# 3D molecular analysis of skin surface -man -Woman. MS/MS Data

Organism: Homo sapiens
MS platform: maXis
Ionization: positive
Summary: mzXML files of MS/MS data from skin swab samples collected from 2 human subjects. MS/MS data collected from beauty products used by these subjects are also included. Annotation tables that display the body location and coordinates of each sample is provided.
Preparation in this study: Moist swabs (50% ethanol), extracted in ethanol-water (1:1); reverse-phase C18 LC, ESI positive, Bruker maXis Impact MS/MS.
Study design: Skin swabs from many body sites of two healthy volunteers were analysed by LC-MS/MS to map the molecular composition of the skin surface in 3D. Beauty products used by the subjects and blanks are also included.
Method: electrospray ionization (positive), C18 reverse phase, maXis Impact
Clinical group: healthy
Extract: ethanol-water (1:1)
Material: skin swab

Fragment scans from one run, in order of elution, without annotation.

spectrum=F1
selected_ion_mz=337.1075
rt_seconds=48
m/z | Int.
333.796 | 6610
330.235 | 9107
311.863 | 4823
302.771 | 6786
293.714 | 5714
259.961 | 4465
191.053 | 9999

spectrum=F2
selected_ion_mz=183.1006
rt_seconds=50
m/z | Int.
181.152 | 2289
166.060 | 1385
165.092 | 2651
159.971 | 3132
155.071 | 2229
155.044 | 2229
145.056 | 663
141.957 | 9999
125.981 | 1927
124.054 | 2350
114.961 | 2289
97.969 | 4277
96.966 | 663

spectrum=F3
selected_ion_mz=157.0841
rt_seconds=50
m/z | Int.
140.958 | 4564
138.034 | 8909
137.100 | 8257
137.025 | 9999
110.071 | 6301
106.992 | 5868

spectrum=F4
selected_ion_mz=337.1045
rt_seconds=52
m/z | Int.
337.105 | 9999
335.190 | 1089
333.156 | 508
296.130 | 1235
293.946 | 1332
291.191 | 1066
271.931 | 702
219.899 | 1089
211.200 | 774
203.900 | 871
158.929 | 1017
124.877 | 508
115.005 | 726

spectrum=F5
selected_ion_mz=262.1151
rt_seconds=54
m/z | Int.
262.116 | 9999
260.077 | 3552
244.073 | 2566
243.132 | 2434
242.967 | 2566
225.839 | 2763
198.121 | 2040
149.077 | 2763
135.047 | 1974
113.107 | 2500
108.065 | 3027
80.045 | 2171

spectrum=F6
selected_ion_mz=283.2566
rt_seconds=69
m/z | Int.
281.165 | 5686
281.109 | 6274
266.273 | 1961
264.237 | 9411
257.257 | 7254
251.738 | 6862
246.008 | 2745
243.235 | 8627
239.999 | 8234
237.238 | 9999
237.192 | 8627
232.206 | 9607
227.055 | 2353
199.174 | 9019
147.009 | 8627
107.079 | 6862

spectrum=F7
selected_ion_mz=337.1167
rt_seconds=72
m/z | Int.
318.996 | 4805
302.992 | 1922
270.047 | 3267
267.098 | 5767
234.130 | 9999
185.059 | 8265

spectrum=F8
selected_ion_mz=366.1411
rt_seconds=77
m/z | Int.
366.142 | 9999
362.179 | 972
345.164 | 1714
313.775 | 2686
305.231 | 2971
282.806 | 2000
279.093 | 2514
257.139 | 2743
257.037 | 2114
248.164 | 1944
176.835 | 2400
164.183 | 1657
164.102 | 1944
157.162 | 1714

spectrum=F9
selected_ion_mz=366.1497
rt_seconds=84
m/z | Int.
355.949 | 9399
346.367 | 4601
343.170 | 9999
326.157 | 7797
322.219 | 7000
279.100 | 8602
230.913 | 8200
228.973 | 6400
220.009 | 7201
215.036 | 9004
177.821 | 3601
132.048 | 7600
130.962 | 8002
121.891 | 5201

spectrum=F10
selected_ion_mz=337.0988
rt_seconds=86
m/z | Int.
311.189 | 6141
310.238 | 6492
309.786 | 6664
300.765 | 7015
285.282 | 6492
278.209 | 7015
260.896 | 8596
255.860 | 7193
250.902 | 9827
243.057 | 7895
229.928 | 9999
227.832 | 7193
227.121 | 6313
225.928 | 5790
225.110 | 6141
223.091 | 8067
206.066 | 5963
181.972 | 7015

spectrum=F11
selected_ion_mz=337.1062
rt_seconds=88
m/z | Int.
335.221 | 7794
326.736 | 7285
323.205 | 6608
321.144 | 7285
318.236 | 7794
309.149 | 6779
295.145 | 6608
290.940 | 9490
260.915 | 7452
252.902 | 6440
243.224 | 7452
238.997 | 5422
236.190 | 6099
220.969 | 9322
216.097 | 6779
198.997 | 8980
143.107 | 8136
138.104 | 9999

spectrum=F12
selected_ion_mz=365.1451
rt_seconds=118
m/z | Int.
347.902 | 8113
338.745 | 7732
319.292 | 5093
317.158 | 5659
306.053 | 6227
283.148 | 5471
277.085 | 6602
272.013 | 9999

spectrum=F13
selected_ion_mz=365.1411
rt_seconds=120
m/z | Int.
363.255 | 7776
351.075 | 7776
335.926 | 8884
335.102 | 9775
319.156 | 9108
309.208 | 7552
307.233 | 9550
304.282 | 8442
303.873 | 9550
297.179 | 6444
297.121 | 9999
294.058 | 9108
280.881 | 7331
265.315 | 6665
265.059 | 7331
262.106 | 9999
168.816 | 6886
147.070 | 8667

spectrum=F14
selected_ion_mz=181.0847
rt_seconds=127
m/z | Int.
181.083 | 4148
177.981 | 2444
165.092 | 3408
161.967 | 3332
159.971 | 9999
141.959 | 5331
124.050 | 3776
107.945 | 2370
97.973 | 2888
96.070 | 3999

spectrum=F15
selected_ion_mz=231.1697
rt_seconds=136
m/z | Int.
210.184 | 4545
209.063 | 9999
200.056 | 4545
187.104 | 8183
158.959 | 5302
133.068 | 1212
107.083 | 7729
94.067 | 5605

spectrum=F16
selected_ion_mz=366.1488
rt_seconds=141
m/z | Int.
341.203 | 4183
341.170 | 8546
328.273 | 2000
328.190 | 7092
326.199 | 8181
325.955 | 6363
309.047 | 6363
305.123 | 6363
301.152 | 5274
279.183 | 9999
278.837 | 5998
271.226 | 7457
265.001 | 5092
206.069 | 7272
205.090 | 5092
188.104 | 7457
135.052 | 2727

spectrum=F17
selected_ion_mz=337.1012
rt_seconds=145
m/z | Int.
337.104 | 9999
335.142 | 691
335.098 | 673
308.354 | 635
280.964 | 710
262.876 | 991
262.083 | 691
248.154 | 822
246.154 | 710
244.898 | 767
229.961 | 1140
223.131 | 748
223.077 | 804
213.966 | 785
211.139 | 860
208.114 | 729
143.979 | 972
105.035 | 710

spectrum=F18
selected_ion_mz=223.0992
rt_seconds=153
m/z | Int.
223.096 | 9999
221.091 | 4655
221.083 | 2844
219.262 | 4138
203.108 | 2844
202.077 | 4052
190.165 | 3706
172.113 | 3964
159.969 | 3276
154.880 | 2673
99.046 | 3879

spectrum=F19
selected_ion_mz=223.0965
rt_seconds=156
m/z | Int.
223.095 | 9999
207.147 | 1562
198.976 | 2500
180.985 | 1339
174.982 | 1428
157.979 | 1116
139.071 | 2187
137.949 | 1473
133.100 | 1697
130.918 | 1964
125.976 | 2768
123.036 | 2187
111.990 | 2009
107.089 | 1473
106.037 | 1428
100.865 | 2411
97.965 | 2232

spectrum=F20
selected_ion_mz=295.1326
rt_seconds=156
m/z | Int.
277.943 | 5566
257.250 | 9999
256.057 | 2783
233.077 | 1546
207.213 | 928
198.068 | 4226
173.099 | 5566
170.813 | 4021
169.170 | 4123
165.092 | 4021
120.080 | 4331

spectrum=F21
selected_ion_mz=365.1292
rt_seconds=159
m/z | Int.
365.134 | 9999
363.221 | 614
362.246 | 737
345.119 | 509
338.133 | 474
323.226 | 684
321.986 | 438
312.116 | 789
297.728 | 772
292.150 | 737
287.120 | 526
286.025 | 1140
280.982 | 509
273.074 | 438
254.052 | 509
223.098 | 719
212.925 | 438
88.864 | 666

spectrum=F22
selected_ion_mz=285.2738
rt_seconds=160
m/z | Int.
285.271 | 3606
283.141 | 9999
275.253 | 3852
269.151 | 2705
260.093 | 2458
253.063 | 4016
242.075 | 4179
236.870 | 2049
233.153 | 2622
231.052 | 2951
223.220 | 3852
219.209 | 3442
210.039 | 3442
159.097 | 4753
144.001 | 3525
128.047 | 2705
125.062 | 3442
124.038 | 3115

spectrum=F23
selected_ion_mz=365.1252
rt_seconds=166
m/z | Int.
363.365 | 8824
358.690 | 8629
347.174 | 9216
346.144 | 7449
341.987 | 9999
320.812 | 7449
297.038 | 8433
285.066 | 8232
269.083 | 8433
256.028 | 9216
243.101 | 6862
242.896 | 7058
222.112 | 8433
218.079 | 8824
167.077 | 9607
167.041 | 7645
165.051 | 8629
120.080 | 7449

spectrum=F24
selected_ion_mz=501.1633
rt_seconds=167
m/z | Int.
501.158 | 9999
486.954 | 878
481.208 | 878
427.101 | 918
421.321 | 1038
412.208 | 1058
407.092 | 958
350.036 | 1098
337.142 | 918
312.088 | 998
299.142 | 839
217.938 | 898
193.086 | 1018
181.010 | 858
167.072 | 1836
141.912 | 858
136.079 | 918
109.077 | 918

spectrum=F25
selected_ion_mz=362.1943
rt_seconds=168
m/z | Int.
360.238 | 9999
360.147 | 8769
343.107 | 8944
342.300 | 6489
337.014 | 8598
332.227 | 7543
329.186 | 6840
317.101 | 6840
316.669 | 8769
290.076 | 6664
250.080 | 7719
244.235 | 9296
228.172 | 7016
209.080 | 7016
165.023 | 7719
145.044 | 9120
144.886 | 8422
116.986 | 7367

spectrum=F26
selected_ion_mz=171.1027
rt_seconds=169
m/z | Int.
171.099 | 9999
169.090 | 3845
169.051 | 1817
141.090 | 3217
132.007 | 2378
130.002 | 2517
128.983 | 3706
109.098 | 2237
107.050 | 3357

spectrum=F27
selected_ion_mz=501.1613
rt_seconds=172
m/z | Int.
501.158 | 9999
486.137 | 605
453.137 | 745
431.195 | 605
383.143 | 661
374.146 | 591
373.138 | 745
303.131 | 562
301.086 | 562
283.154 | 914
271.088 | 591
269.050 | 647
251.138 | 675
185.011 | 577
141.980 | 577
137.058 | 591
117.078 | 619
79.090 | 591

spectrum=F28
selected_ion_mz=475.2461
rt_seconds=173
m/z | Int.
473.554 | 4262
401.126 | 3525
381.116 | 3689
366.136 | 3525
365.135 | 3935
364.074 | 3525
351.075 | 4099
344.144 | 3689
317.138 | 3606
317.110 | 3852
281.106 | 9999
263.122 | 3852
227.097 | 5244
221.081 | 3525
209.080 | 5493
199.921 | 3606
197.094 | 4262
194.091 | 3442

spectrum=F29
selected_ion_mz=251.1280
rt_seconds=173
m/z | Int.
251.127 | 9999
249.140 | 1338
249.068 | 909
248.311 | 1161
235.170 | 959
232.073 | 1111
227.965 | 1111
223.102 | 1490
217.037 | 1187
213.140 | 884
213.006 | 1010
204.071 | 1035
186.057 | 1061
176.986 | 1363
151.871 | 884
149.136 | 1035
144.051 | 884
107.046 | 884

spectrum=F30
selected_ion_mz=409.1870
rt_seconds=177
m/z | Int.
409.183 | 9999
406.779 | 948
392.202 | 769
389.210 | 841
384.981 | 787
377.202 | 751
377.013 | 1074
367.211 | 805
335.219 | 912
333.055 | 805
305.082 | 787
241.141 | 751
238.106 | 841
235.097 | 841
213.079 | 1037
199.092 | 823
186.943 | 787
82.093 | 823

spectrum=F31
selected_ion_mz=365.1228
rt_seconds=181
m/z | Int.
362.247 | 7308
346.133 | 9036
340.113 | 9423
338.057 | 9423
321.165 | 8460
313.186 | 7695
267.157 | 7888
265.108 | 7888
253.104 | 9999
251.120 | 7119
251.098 | 7308
235.078 | 7119
230.067 | 9999
227.040 | 7119
210.158 | 7501
204.080 | 7119
201.091 | 7119
185.157 | 9423

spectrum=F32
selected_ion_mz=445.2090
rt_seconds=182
m/z | Int.
443.240 | 1213
413.842 | 1286
300.165 | 1286
283.151 | 1857
273.160 | 1213
266.145 | 2822
265.142 | 9999
255.091 | 1213
247.131 | 2549
235.133 | 1905
219.136 | 1262
217.119 | 1213
210.845 | 1238
173.100 | 1262
166.993 | 1188
159.083 | 1485
130.921 | 1337
105.069 | 1510

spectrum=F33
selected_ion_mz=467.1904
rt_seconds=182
m/z | Int.
467.187 | 9999
465.220 | 2291
451.487 | 2812
429.235 | 2135
400.226 | 1979
382.077 | 1822
305.127 | 2135
297.108 | 1719
287.040 | 2396
283.161 | 3125
283.138 | 2031
281.142 | 1875
251.123 | 2344
212.078 | 2031
185.041 | 1771
151.030 | 2656
140.050 | 1875
136.127 | 1979

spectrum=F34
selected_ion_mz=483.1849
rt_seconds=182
m/z | Int.
483.187 | 9999
480.182 | 2929
475.971 | 2727
463.290 | 2374
454.130 | 2524
415.099 | 2627
399.180 | 2627
389.159 | 2778
315.134 | 2676
283.155 | 2474
259.060 | 2878
241.073 | 2221
225.041 | 2221
212.139 | 2121
211.076 | 2121
164.033 | 2323
156.059 | 2221
131.001 | 2575

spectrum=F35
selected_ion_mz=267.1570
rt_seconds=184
m/z | Int.
267.157 | 9999
265.146 | 3093
265.108 | 2018
249.110 | 4709
243.113 | 1838
233.150 | 1838
231.143 | 2018
223.134 | 2287
221.043 | 2242
209.109 | 2152
207.098 | 2063
173.055 | 2197
147.074 | 1883
131.970 | 1883
127.073 | 2018
123.040 | 2108
119.085 | 2287
115.069 | 2376

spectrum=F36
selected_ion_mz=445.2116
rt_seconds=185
m/z | Int.
426.222 | 2210
389.791 | 2160
372.393 | 3215
358.152 | 2964
320.107 | 2512
283.151 | 2612
266.150 | 3818
265.146 | 9999
253.104 | 2160
247.132 | 3418
233.147 | 2612
219.097 | 2210
217.120 | 2412
211.988 | 2512
161.104 | 2210
159.081 | 5224
147.074 | 2412
119.085 | 2160

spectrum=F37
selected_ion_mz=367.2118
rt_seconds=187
m/z | Int.
367.217 | 1725
365.196 | 916
365.135 | 9999
349.198 | 916
312.179 | 1564
312.141 | 916
311.076 | 1267
279.193 | 889
264.046 | 889
235.096 | 944
234.880 | 1159
234.127 | 970
221.102 | 1105
195.063 | 1159
183.118 | 1348
179.036 | 1105
167.039 | 1401
163.075 | 1051

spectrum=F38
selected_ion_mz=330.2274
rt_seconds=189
m/z | Int.
330.227 | 7983
311.107 | 3806
310.091 | 3730
297.128 | 3508
296.192 | 3283
283.124 | 3134
268.131 | 3283
265.056 | 3879
209.066 | 3283
207.096 | 3134
202.049 | 4401
201.040 | 3508
193.047 | 4179
188.042 | 3432
168.059 | 3806
136.881 | 3508
123.116 | 3581
102.089 | 9999

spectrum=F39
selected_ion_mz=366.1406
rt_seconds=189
m/z | Int.
366.141 | 9999
342.157 | 3425
341.219 | 3703
329.087 | 4258
324.057 | 3609
321.190 | 3980
294.048 | 5554
291.195 | 3425
290.143 | 3609
260.144 | 3332
257.132 | 4906
255.103 | 4074
234.122 | 4351
226.105 | 3425
223.090 | 4258
221.123 | 3519
201.125 | 5370
142.068 | 3703

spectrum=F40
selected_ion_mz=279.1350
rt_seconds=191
m/z | Int.
277.104 | 7376
267.049 | 7701
263.119 | 6882
258.074 | 9999
245.163 | 7046
243.113 | 6556
225.145 | 6721
221.061 | 5407
213.012 | 6556
209.111 | 8360
203.105 | 7866
183.099 | 7701
151.057 | 5737
132.091 | 6392
130.075 | 7376
120.083 | 5243
99.046 | 7211
80.041 | 6227

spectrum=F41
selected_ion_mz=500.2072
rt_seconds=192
m/z | Int.
489.112 | 8520
465.091 | 9013
416.689 | 9013
414.717 | 8686
386.098 | 8193
344.107 | 8032
316.102 | 8193
304.112 | 7046
303.124 | 8520
302.044 | 9340
300.144 | 7866
283.077 | 7213
267.161 | 7539
253.142 | 9999
233.077 | 7213
197.053 | 7373
155.063 | 7046
116.068 | 8686

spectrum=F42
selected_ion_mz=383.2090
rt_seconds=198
m/z | Int.
381.185 | 6267
381.142 | 6607
377.422 | 7458
361.027 | 7797
359.139 | 7285
332.212 | 6440
331.103 | 9999
325.161 | 7458
319.252 | 7624
314.215 | 6779
306.118 | 8303
304.074 | 6440
249.108 | 6101
211.811 | 6267
188.894 | 6607
180.076 | 9487
157.102 | 6101
97.028 | 6607

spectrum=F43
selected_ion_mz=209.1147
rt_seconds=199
m/z | Int.
209.113 | 9999
207.094 | 2362
193.124 | 2210
191.110 | 2210
186.040 | 1859
181.124 | 1809
181.098 | 1407
153.040 | 1859
150.097 | 2362
149.062 | 3618
145.104 | 2362
124.080 | 1356
123.079 | 2060
105.035 | 2210

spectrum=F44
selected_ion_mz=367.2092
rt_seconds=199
m/z | Int.
367.207 | 6406
365.286 | 2208
365.133 | 9999
365.085 | 2164
357.067 | 1904
335.667 | 1991
333.202 | 1991
300.164 | 1861
295.113 | 2077
275.255 | 2424
258.954 | 2337
251.132 | 1861
243.103 | 2164
222.156 | 2035
201.127 | 1817
193.994 | 1775
185.097 | 2077
158.177 | 2208

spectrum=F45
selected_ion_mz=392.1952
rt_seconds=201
m/z | Int.
390.124 | 2531
319.092 | 2404
315.186 | 3481
293.164 | 4050
261.160 | 3861
260.149 | 9999
258.851 | 2531
248.000 | 3227
242.136 | 2404
213.134 | 2531
213.038 | 2784
188.060 | 2847
176.076 | 2404
158.086 | 3670
157.129 | 3670
143.087 | 3227
132.103 | 2658
95.050 | 2404

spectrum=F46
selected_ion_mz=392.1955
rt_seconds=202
m/z | Int.
392.191 | 9999
373.096 | 1078
365.192 | 1127
283.154 | 1299
277.102 | 1225
260.151 | 6030
234.084 | 1323
229.078 | 1201
219.174 | 1054
203.069 | 1274
195.035 | 1103
189.069 | 1299
177.089 | 1274
169.935 | 1103
160.066 | 1250
137.058 | 1054
127.073 | 1152
115.037 | 1054

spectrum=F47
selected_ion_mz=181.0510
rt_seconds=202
m/z | Int.
181.050 | 9999
179.097 | 2215
159.977 | 2993
153.087 | 2575
151.113 | 2934
141.964 | 1857
141.088 | 898
136.132 | 2815
123.000 | 2993
113.962 | 2754
105.076 | 1857

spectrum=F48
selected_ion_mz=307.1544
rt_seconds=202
m/z | Int.
307.155 | 9999
305.129 | 1933
302.182 | 1745
291.146 | 2170
252.873 | 1604
245.110 | 1462
244.079 | 1839
213.166 | 2170
206.098 | 2123
205.124 | 1650
197.055 | 1556
195.024 | 2170
190.097 | 1933
189.012 | 1415
149.060 | 1839
127.040 | 1650
121.066 | 1368
107.045 | 1981

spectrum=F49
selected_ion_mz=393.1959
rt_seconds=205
m/z | Int.
393.192 | 9999
391.200 | 2341
386.188 | 2722
377.221 | 2405
377.190 | 2849
368.096 | 2468
337.958 | 3608
312.000 | 2279
281.135 | 2215
277.211 | 2341
264.143 | 3100
260.144 | 2468
198.060 | 2849
172.064 | 2531
166.094 | 2341
151.069 | 2531
151.040 | 2468
109.102 | 3608

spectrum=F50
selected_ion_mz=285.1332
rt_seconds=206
m/z | Int.
285.131 | 9999
283.144 | 2085
283.130 | 1800
271.167 | 1943
269.138 | 2180
266.162 | 1754
247.133 | 1800
245.079 | 2654
234.163 | 2369
185.130 | 1943
181.208 | 2464
166.851 | 2085
145.054 | 2558
136.120 | 2890
136.079 | 1991
133.095 | 1706
121.029 | 2085
99.040 | 1611

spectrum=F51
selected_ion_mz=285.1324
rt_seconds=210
m/z | Int.
285.129 | 9999
283.154 | 1542
265.134 | 1629
239.102 | 1586
239.053 | 1894
237.228 | 1673
228.024 | 1938
222.148 | 837
217.098 | 1366
205.039 | 2246
192.091 | 1586
177.132 | 2246
149.141 | 2512
128.080 | 1763
122.060 | 1850
122.033 | 2600
112.986 | 2644
97.105 | 2423

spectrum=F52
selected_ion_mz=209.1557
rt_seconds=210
m/z | Int.
193.078 | 4044
191.144 | 4833
191.069 | 5055
177.068 | 3822
173.136 | 5281
161.056 | 5392
160.075 | 6181
149.062 | 6855
147.048 | 4270
144.958 | 4270
143.922 | 5844
137.097 | 3933
135.082 | 4607
133.101 | 9999
125.985 | 4944
109.065 | 6181
103.051 | 5844
93.062 | 4944

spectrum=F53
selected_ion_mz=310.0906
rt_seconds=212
m/z | Int.
308.148 | 7903
307.890 | 5927
307.164 | 5803
306.913 | 5803
293.153 | 6791
293.117 | 5433
291.195 | 9999
290.109 | 7529
257.100 | 6666
252.086 | 6421
227.073 | 5554
225.005 | 6172
211.072 | 6791
206.901 | 6915
193.130 | 5803
143.100 | 6048
127.080 | 5309
109.011 | 6421

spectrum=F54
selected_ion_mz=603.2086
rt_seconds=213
m/z | Int.
603.203 | 9999
580.189 | 1885
542.289 | 1916
513.049 | 1406
489.343 | 1598
486.673 | 1406
457.205 | 1278
454.184 | 1406
367.157 | 1533
365.230 | 1501
351.180 | 1278
327.059 | 1406
310.175 | 1278
294.082 | 1438
258.052 | 1278
256.096 | 1406
218.788 | 1533
145.107 | 1661

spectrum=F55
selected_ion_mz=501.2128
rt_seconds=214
m/z | Int.
499.245 | 9833
499.213 | 6555
498.249 | 6392
465.202 | 6555
451.273 | 5899
385.121 | 7374
333.174 | 6062
328.165 | 6721
314.106 | 9999
310.297 | 5899
290.961 | 7048
241.079 | 8847
240.125 | 5899
237.103 | 7208
235.093 | 8027
227.109 | 8194
200.062 | 7374
163.045 | 6062

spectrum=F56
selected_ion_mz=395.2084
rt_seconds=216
m/z | Int.
395.206 | 9999
393.230 | 3537
393.190 | 4472
377.237 | 2032
362.205 | 1830
353.998 | 2032
324.096 | 2602
300.144 | 1870
284.120 | 2357
274.134 | 1708
263.083 | 1666
251.120 | 2073
243.172 | 1830
221.114 | 1830
205.062 | 1788
190.097 | 1992
181.047 | 1830
117.061 | 1992

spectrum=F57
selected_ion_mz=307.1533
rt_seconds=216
m/z | Int.
305.130 | 9999
291.158 | 1285
290.180 | 6283
289.168 | 1999
289.130 | 4427
288.163 | 4854
287.117 | 3856
283.027 | 6569
281.058 | 4285
229.843 | 1142
228.148 | 3285
167.029 | 6569
153.053 | 4285
134.096 | 4285
113.071 | 5427

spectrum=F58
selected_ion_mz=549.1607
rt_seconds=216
m/z | Int.
549.160 | 9999
547.325 | 2367
546.213 | 2839
528.144 | 3313
517.500 | 3137
447.916 | 3313
389.147 | 2602
351.180 | 2485
309.159 | 4497
308.156 | 2900
305.127 | 2602
283.104 | 3017
265.154 | 2485
253.131 | 3549
223.173 | 2780
211.102 | 2544
181.061 | 2544
141.097 | 2307

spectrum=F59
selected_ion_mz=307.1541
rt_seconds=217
m/z | Int.
305.137 | 9999
305.106 | 6150
278.747 | 5692
276.966 | 5692
268.101 | 7078
257.036 | 6150
246.114 | 5843
221.090 | 5539
220.050 | 7385
211.125 | 5843
206.055 | 7078
193.125 | 6463
191.091 | 6307
181.106 | 7692
170.220 | 6921
166.980 | 5843
90.063 | 7536
84.927 | 7228

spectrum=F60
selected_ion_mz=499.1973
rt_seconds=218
m/z | Int.
499.194 | 9999
497.232 | 2118
497.185 | 2326
497.150 | 2500
496.194 | 2084
447.229 | 1666
409.126 | 1562
352.147 | 1701
341.143 | 2605
327.128 | 1597
326.117 | 1597
314.092 | 1597
275.064 | 1701
271.154 | 2084
175.079 | 1666
167.080 | 1562
132.050 | 1701
123.040 | 1562

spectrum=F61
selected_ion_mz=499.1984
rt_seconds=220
m/z | Int.
499.194 | 9999
497.293 | 837
497.178 | 1317
496.659 | 690
495.512 | 813
490.880 | 690
469.984 | 603
453.137 | 652
405.075 | 616
341.143 | 1158
312.088 | 616
295.083 | 1047
283.094 | 628
283.057 | 788
185.082 | 628
151.036 | 1145
125.067 | 652
121.101 | 628

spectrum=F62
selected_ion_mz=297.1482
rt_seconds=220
m/z | Int.
295.100 | 5557
292.035 | 5434
267.873 | 5926
257.246 | 9999
239.120 | 5557
237.112 | 6175
231.091 | 8400
223.110 | 5680
205.062 | 6667
195.105 | 6544
177.100 | 5434
166.083 | 6790
165.092 | 5311
151.116 | 6298
127.020 | 5434
109.101 | 5680
107.052 | 5557
95.085 | 5680

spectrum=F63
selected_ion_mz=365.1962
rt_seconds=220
m/z | Int.
365.197 | 9999
363.282 | 4443
363.174 | 8080
331.190 | 4040
315.321 | 4040
313.835 | 4543
313.102 | 3837
297.248 | 4140
297.025 | 3837
251.119 | 4140
241.017 | 4443
237.121 | 6159
193.050 | 5249
186.057 | 6159
181.109 | 4443
163.081 | 4040
157.122 | 4343
107.041 | 4846

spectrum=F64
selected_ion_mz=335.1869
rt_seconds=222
m/z | Int.
335.187 | 9999
333.188 | 2020
333.164 | 3349
316.075 | 1527
315.265 | 1576
304.123 | 2217
297.080 | 1822
240.054 | 1970
226.144 | 1871
217.119 | 2168
215.089 | 2118
213.036 | 1723
175.043 | 1723
169.101 | 1675
169.021 | 2315
163.068 | 2561
143.090 | 1774
95.053 | 2807

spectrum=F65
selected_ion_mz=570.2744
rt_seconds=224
m/z | Int.
568.570 | 6264
568.359 | 6022
567.840 | 5784
567.302 | 7109
553.270 | 5905
468.674 | 7591
410.122 | 5784
398.000 | 7229
343.098 | 6867
340.121 | 6143
319.018 | 5422
316.184 | 5663
256.960 | 7109
249.040 | 6505
233.083 | 9999
225.156 | 6867
208.135 | 6022
199.061 | 6143

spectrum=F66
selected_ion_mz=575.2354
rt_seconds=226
m/z | Int.
560.321 | 2051
526.499 | 2500
465.160 | 1987
448.122 | 1891
443.177 | 1859
367.205 | 2275
366.135 | 2084
365.202 | 1859
365.131 | 9999
351.203 | 1571
346.081 | 1666
333.164 | 1891
235.124 | 1538
233.265 | 1474
233.017 | 1827
151.070 | 1603
149.058 | 1987
118.929 | 1538

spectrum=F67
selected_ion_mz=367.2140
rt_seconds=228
m/z | Int.
367.209 | 9999
365.194 | 7197
365.135 | 7363
364.861 | 2116
355.010 | 1531
293.124 | 1498
267.129 | 2085
251.126 | 2182
247.124 | 1597
243.846 | 1368
243.095 | 1335
234.051 | 1498
233.078 | 1987
211.131 | 2702
206.089 | 1531
205.107 | 1335
123.082 | 1400
109.067 | 1368

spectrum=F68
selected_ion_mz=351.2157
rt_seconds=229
m/z | Int.
351.214 | 9999
349.199 | 1949
349.120 | 1299
341.138 | 1214
335.215 | 1271
331.117 | 1780
329.353 | 1610
316.194 | 1243
306.052 | 1130
296.110 | 1468
292.147 | 1130
239.123 | 1102
225.217 | 1299
195.163 | 1328
172.111 | 1582
153.975 | 1243
117.963 | 1299
107.976 | 1780

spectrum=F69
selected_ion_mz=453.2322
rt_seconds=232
m/z | Int.
451.267 | 9999
451.227 | 9324
434.201 | 4773
395.205 | 4547
372.700 | 5230
361.137 | 5341
359.102 | 4547
325.682 | 5799
324.100 | 4547
312.176 | 4662
312.092 | 5910
295.990 | 5230
294.075 | 5457
283.184 | 5115
255.097 | 4662
211.099 | 5457
194.816 | 6367
137.172 | 5115

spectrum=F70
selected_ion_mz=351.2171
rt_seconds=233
m/z | Int.
351.213 | 9999
349.204 | 594
349.166 | 658
333.203 | 393
331.231 | 530
310.059 | 457
304.099 | 375
297.196 | 466
293.132 | 439
263.173 | 393
257.116 | 375
237.111 | 356
235.091 | 1243
210.103 | 484
209.071 | 439
173.125 | 402
173.090 | 448
116.906 | 366

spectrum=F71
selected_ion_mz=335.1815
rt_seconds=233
m/z | Int.
335.183 | 9999
319.197 | 4760
319.122 | 3332
317.069 | 3903
290.146 | 3713
285.695 | 4475
277.078 | 4284
257.071 | 3047
249.121 | 4379
247.123 | 4855
237.878 | 3903
235.127 | 3713
211.119 | 5620
197.237 | 4189
197.075 | 3427
182.050 | 6952
127.075 | 4379
122.042 | 3713

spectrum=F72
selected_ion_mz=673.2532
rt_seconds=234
m/z | Int.
638.309 | 2037
545.501 | 1925
532.310 | 1961
511.099 | 2189
333.098 | 1811
331.154 | 4189
313.091 | 4868
227.130 | 2189
224.059 | 2302
215.895 | 1774
199.046 | 1774
181.047 | 9999
180.996 | 1925
169.049 | 1925
153.053 | 2905
151.037 | 3962
144.087 | 1811
140.042 | 1887

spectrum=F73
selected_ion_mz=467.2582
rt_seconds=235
m/z | Int.
465.243 | 9999
465.177 | 2876
455.512 | 2876
450.112 | 3012
449.254 | 2876
377.669 | 3698
371.107 | 2944
331.135 | 3081
311.143 | 2671
306.167 | 2807
240.109 | 2671
239.129 | 2671
235.014 | 2944
211.096 | 2944
191.097 | 2876
173.804 | 2807
157.040 | 3288
117.065 | 2739

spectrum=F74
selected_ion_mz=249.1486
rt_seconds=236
m/z | Int.
249.149 | 9999
247.143 | 1478
247.099 | 1374
232.070 | 859
230.040 | 790
227.118 | 1615
215.050 | 997
187.987 | 1924
178.815 | 1409
153.092 | 412
144.099 | 1924
144.082 | 1959
123.115 | 893
102.018 | 1306
